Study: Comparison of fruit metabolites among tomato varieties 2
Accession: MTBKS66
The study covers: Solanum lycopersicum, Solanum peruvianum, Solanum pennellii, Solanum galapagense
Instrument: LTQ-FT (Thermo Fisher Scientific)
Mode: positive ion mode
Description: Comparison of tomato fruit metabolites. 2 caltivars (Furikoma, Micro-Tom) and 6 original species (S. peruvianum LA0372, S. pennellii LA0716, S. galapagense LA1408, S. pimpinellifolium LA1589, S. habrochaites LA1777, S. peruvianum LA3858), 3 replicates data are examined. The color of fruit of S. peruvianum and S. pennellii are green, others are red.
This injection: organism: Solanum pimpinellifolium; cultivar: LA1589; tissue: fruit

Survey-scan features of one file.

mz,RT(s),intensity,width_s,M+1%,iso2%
777.571,3129,7.9e3,31,-,-
377.042,3133,9.2e4,77,-,-
381.036,3133,2.6e4,27,-,-
961.590,3135,1.4e4,43,-,-
958.640,3135,1.3e4,39,-,-
760.579,3135,1.2e4,129,-,-
1140.619,3135,1.0e4,35,-,-
1123.716,3135,9.6e3,14,-,-
469.347,3135,8.5e3,39,-,-
309.998,3136,2.8e4,39,-,-
1141.663,3136,2.2e4,362,-,-
1132.742,3136,1.2e4,46,-,-
311.995,3136,1.0e4,50,-,-
541.275,3136,9.4e3,17,-,-
376.050,3138,6.0e3,57,-,-
309.995,3138,5.3e3,13,-,-
468.421,3140,1.9e4,19,-,-
381.036,3142,2.5e4,51,-,-
723.470,3142,1.5e4,19,-,-
539.618,3142,1.4e4,15,-,-
380.041,3142,8.8e3,40,-,-
377.046,3142,7.2e3,42,-,-
236.178,3142,7.1e3,27,-,-
759.557,3142,6.7e3,11,-,-
610.296,3146,1.5e4,135,-,-
794.493,3148,2.7e4,11,55,-
331.176,3148,1.8e4,10,-,-
740.496,3148,1.6e4,13,-,-
1101.661,3148,9.2e3,56,64,-
377.034,3148,5.2e3,12,-,-
380.043,3150,8.2e3,32,-,-
810.445,3150,6.2e3,8,-,-
600.420,3152,2.0e4,36,-,-
376.023,3156,7.7e3,32,-,-
810.436,3158,8.8e3,17,-,-
611.277,3158,7.1e3,42,-,-
1125.645,3159,7.2e3,13,-,-
540.939,3161,9.9e3,15,-,-
1126.693,3161,9.8e3,27,-,-
311.995,3161,8.3e3,13,-,-
617.422,3163,3.2e4,19,37,-
308.001,3163,2.9e4,36,-,-
249.206,3163,8.4e3,25,-,-
599.412,3165,4.3e4,25,29,-
811.402,3165,9.8e3,59,-,-
379.039,3167,8.2e4,47,-,-
830.602,3167,1.9e4,19,-,-
599.399,3169,8.6e3,21,-,-
1140.661,3173,6.1e4,662,-,-
309.998,3173,2.6e4,46,-,-
758.554,3173,1.2e4,23,-,-
990.639,3173,1.1e4,8,-,-
831.606,3173,8.6e3,13,-,-
540.604,3175,9.9e3,11,-,-
1118.685,3175,5.0e3,17,-,-
610.304,3178,7.2e3,82,-,-
1139.658,3180,8.1e4,668,-,-
540.939,3180,7.6e3,25,-,-
553.597,3182,1.3e4,90,-,-
1125.648,3182,1.2e4,50,-,-
297.290,3182,1.1e4,10,-,-
607.266,3184,2.1e4,264,-,-
382.030,3184,1.6e4,50,-,-
1253.538,3184,1.3e4,124,-,-
470.358,3184,1.3e4,100,-,-
1140.620,3184,1.2e4,35,-,-
1123.717,3186,1.2e4,29,63,-
379.044,3186,9.2e3,31,-,-
609.241,3186,6.0e3,12,-,-
1139.696,3188,6.5e3,23,-,-
540.447,3190,9.7e3,17,-,-
379.039,3192,8.1e4,46,-,-
308.001,3192,2.5e4,10,-,-
990.638,3192,1.5e4,10,-,-
235.176,3192,8.3e3,17,-,-
236.178,3192,5.6e3,14,-,-
415.199,3194,1.1e4,48,-,-
810.938,3194,7.0e3,58,-,-
378.020,3194,6.0e3,12,-,-
1103.706,3196,1.1e4,15,-,-
1124.646,3198,2.6e4,90,-,-
1254.538,3198,7.6e3,16,-,-
381.036,3199,2.2e4,29,-,-
812.421,3199,7.9e3,14,-,-
1142.664,3201,9.0e3,65,-,-
609.241,3201,7.6e3,81,-,-
810.373,3201,7.3e3,17,-,-
376.023,3203,7.4e3,52,-,-
607.252,3203,5.4e3,21,-,-
610.243,3207,4.9e3,18,-,-
307.998,3207,4.7e3,33,-,-
540.622,3209,4.8e3,21,-,-
610.305,3209,4.6e3,29,-,-
377.042,3217,8.1e4,48,-,-
785.594,3217,3.8e3,19,-,-
381.036,3219,2.7e4,19,-,-
237.188,3219,6.7e3,19,-,-
376.050,3219,5.8e3,39,-,-
308.001,3221,2.8e4,36,-,-
796.598,3222,1.5e4,36,61,-
609.312,3222,6.9e3,92,-,-
470.358,3224,1.1e4,94,-,-
235.176,3224,9.3e3,17,-,-
540.939,3224,5.5e3,17,100,-
309.994,3224,4.9e3,29,-,-
282.280,3226,2.1e4,13,-,-
382.030,3226,1.4e4,32,-,-
784.588,3226,1.0e4,96,-,-
236.178,3226,7.7e3,34,-,-
611.277,3226,6.0e3,23,-,-
1126.693,3232,1.1e4,71,-,-
380.042,3232,4.8e3,27,-,-
377.042,3236,8.4e4,52,-,-
381.036,3236,2.2e4,17,-,-
818.415,3236,1.1e4,46,-,-
1102.666,3236,5.1e3,25,-,-
235.182,3238,5.1e4,8,-,-
553.263,3238,1.5e4,130,-,-
379.039,3240,7.9e4,73,-,-
1125.690,3240,4.7e4,175,-,-
1123.643,3240,3.2e4,69,-,-
1495.770,3240,9.5e3,13,-,-
469.355,3242,3.8e4,485,-,-
540.622,3242,6.7e3,23,-,-
469.348,3242,6.7e3,90,-,-
377.046,3242,5.0e3,23,-,-
1139.581,3242,4.9e3,21,-,-
844.581,3244,2.2e4,13,-,-
1116.674,3244,1.0e4,13,-,-
553.933,3245,6.8e3,11,-,-
540.603,3249,7.8e3,55,-,-
760.579,3253,7.9e3,13,-,-
382.030,3255,1.4e4,17,-,-
266.233,3255,9.5e3,48,-,-
553.597,3255,8.8e3,21,-,-
492.443,3257,9.5e3,10,-,-
236.178,3257,6.0e3,11,-,-
309.994,3259,5.3e3,40,-,-
379.043,3261,7.1e3,15,-,-
381.036,3263,2.4e4,37,-,-
844.690,3263,1.1e4,36,-,-
607.255,3265,4.8e3,11,-,-
610.304,3265,4.1e3,21,-,-
1102.664,3266,4.5e3,15,-,-
611.277,3268,6.1e3,31,-,-
236.184,3270,8.6e4,15,7,-
382.030,3270,1.5e4,17,-,-
380.042,3274,6.1e3,44,-,-
1118.686,3276,8.1e3,58,-,-
758.592,3276,4.3e3,14,-,-
1322.831,3280,1.3e4,31,74,-
397.267,3282,1.8e4,29,49,-
377.906,3282,3.5e3,14,-,-
1428.102,3286,1.9e4,18,62,-
1167.195,3286,8.7e3,29,162,-
714.579,3286,8.2e3,33,-,-
752.509,3286,8.0e3,18,-,-
1132.744,3288,1.3e4,25,74,-
734.030,3288,8.5e3,12,-,-
972.630,3296,6.7e3,16,-,-
745.596,3296,5.9e3,16,-,-
553.264,3305,5.8e4,23,-,-
415.200,3305,4.9e4,8,29,-
382.030,3305,2.7e4,16,-,-
545.947,3305,2.5e4,10,-,-
1080.560,3305,2.1e4,12,-,-
376.046,3307,2.6e4,12,-,-
553.931,3307,1.7e4,10,-,-
811.386,3307,1.0e4,12,-,-
1080.892,3310,2.2e4,12,-,-
1114.559,3310,2.1e4,20,158,-
1361.767,3310,1.6e4,14,-,-
810.468,3310,7.0e3,89,-,-
311.002,3313,6.0e4,6,-,-
1140.663,3314,1.0e4,40,-,-
236.184,3316,5.2e4,42,-,-
265.954,3316,4.7e4,8,-,-
313.992,3316,1.9e4,9,-,-
312.999,3317,1.9e4,18,-,-
535.273,3317,8.9e3,12,-,-
541.274,3317,3.6e3,9,-,-
267.951,3319,4.6e4,12,-,-
1217.571,3319,2.7e4,38,-,-
553.253,3319,1.1e4,23,-,-
378.037,3320,8.3e4,9,-,-
269.948,3320,1.4e4,9,-,-
311.998,3320,1.3e4,12,-,-
811.439,3320,1.2e4,15,-,-
415.198,3320,1.1e4,20,-,-
810.345,3320,1.1e4,25,63,-
1495.779,3320,9.8e3,14,-,-
548.271,3324,7.8e3,12,-,-
265.957,3330,4.7e3,18,-,-
811.904,3331,1.4e4,38,-,-
1119.734,3331,1.2e4,34,-,-
625.278,3331,1.1e4,11,-,-
307.991,3331,5.9e3,17,-,-
540.939,3334,6.8e3,22,-,-
376.045,3334,3.6e3,11,-,-
312.001,3336,5.0e3,15,-,-
235.173,3336,4.8e3,11,-,-
570.817,3336,3.2e3,8,-,-
818.417,3341,8.0e4,70,92,-
553.264,3341,5.9e4,25,-,-
570.328,3341,5.2e4,6,-,-
415.199,3341,3.0e4,11,-,-
553.932,3341,2.5e4,11,-,-
313.992,3341,2.5e4,23,-,-
830.399,3341,1.9e4,9,-,-
534.941,3341,1.8e4,6,-,-
415.450,3341,1.7e4,8,-,-
377.043,3341,1.7e4,6,-,-
834.915,3341,1.5e4,43,-,-
641.273,3341,1.4e4,18,-,-
811.456,3341,1.4e4,11,-,-
1118.732,3341,1.3e4,34,-,-
579.272,3341,6.9e3,11,-,-
612.292,3342,1.3e4,18,-,-
547.939,3343,6.2e3,8,-,-
235.183,3348,1.5e4,8,-,-
548.271,3348,8.5e3,25,-,-
818.395,3348,8.4e3,9,-,-
308.978,3351,6.1e3,22,-,-
1101.725,3353,5.1e4,9,-,-
265.954,3354,6.8e4,26,-,-
1118.744,3357,9.0e3,17,-,-
821.414,3357,6.1e3,19,-,-
547.937,3361,8.9e3,31,-,-
1140.658,3362,1.2e4,20,-,-
309.005,3364,6.7e4,43,-,-
311.002,3364,6.5e4,12,-,-
269.948,3364,2.6e4,59,-,-
1123.644,3364,8.4e3,9,-,-
308.007,3365,1.3e4,11,-,-
1125.692,3368,9.1e3,56,-,-
267.951,3370,6.4e4,37,-,-
312.999,3370,2.1e4,29,-,-
540.938,3370,6.9e3,26,-,-
376.040,3373,7.6e4,17,-,-
267.952,3373,7.5e4,6,-,-
570.333,3373,4.1e4,8,-,-
541.288,3373,2.3e4,12,-,-
534.942,3373,1.7e4,15,-,-
553.936,3373,1.7e4,17,-,-
1102.662,3373,1.0e4,17,-,-
1114.574,3373,9.6e3,12,-,-
379.039,3374,1.1e4,12,-,-
308.978,3374,7.9e3,20,-,-
609.219,3374,4.3e3,17,-,-
376.038,3376,4.7e4,11,-,-
309.988,3376,6.5e3,12,-,-
1495.769,3379,7.1e3,21,-,-
1125.690,3382,1.2e4,20,-,-
571.330,3382,8.3e3,23,-,-
641.272,3382,7.9e3,14,-,-
1219.565,3384,1.1e4,14,-,-
1361.771,3384,1.0e4,11,-,-
312.004,3384,7.6e3,15,-,-
819.918,3384,7.6e3,9,-,-
377.043,3384,7.3e3,36,-,-
811.454,3384,6.3e3,32,-,-
1114.537,3384,5.1e3,12,-,-
610.245,3384,3.6e3,14,-,-
811.885,3387,6.6e3,18,-,-
265.954,3393,8.4e4,32,-,-
1361.786,3393,9.7e3,15,-,-
553.253,3393,7.6e3,24,-,-
267.951,3394,6.0e4,11,-,-
819.923,3394,7.3e3,14,-,-
1080.555,3394,6.8e3,11,109,-
308.005,3396,2.9e4,8,-,-
553.588,3397,7.7e3,14,-,-
812.923,3397,7.0e3,17,-,-
1124.645,3397,5.0e3,11,-,-
553.267,3400,3.4e4,26,-,-
811.454,3400,4.5e3,12,-,-
810.882,3402,3.7e4,9,-,-
236.184,3402,3.4e4,11,-,-
1119.733,3402,1.1e4,23,-,-
821.914,3402,8.2e3,17,-,-
265.954,3403,5.3e4,6,-,-
811.388,3403,1.2e4,17,-,-
312.019,3406,5.0e3,12,-,-
236.184,3411,3.6e4,8,-,-
309.005,3415,5.7e4,23,-,-
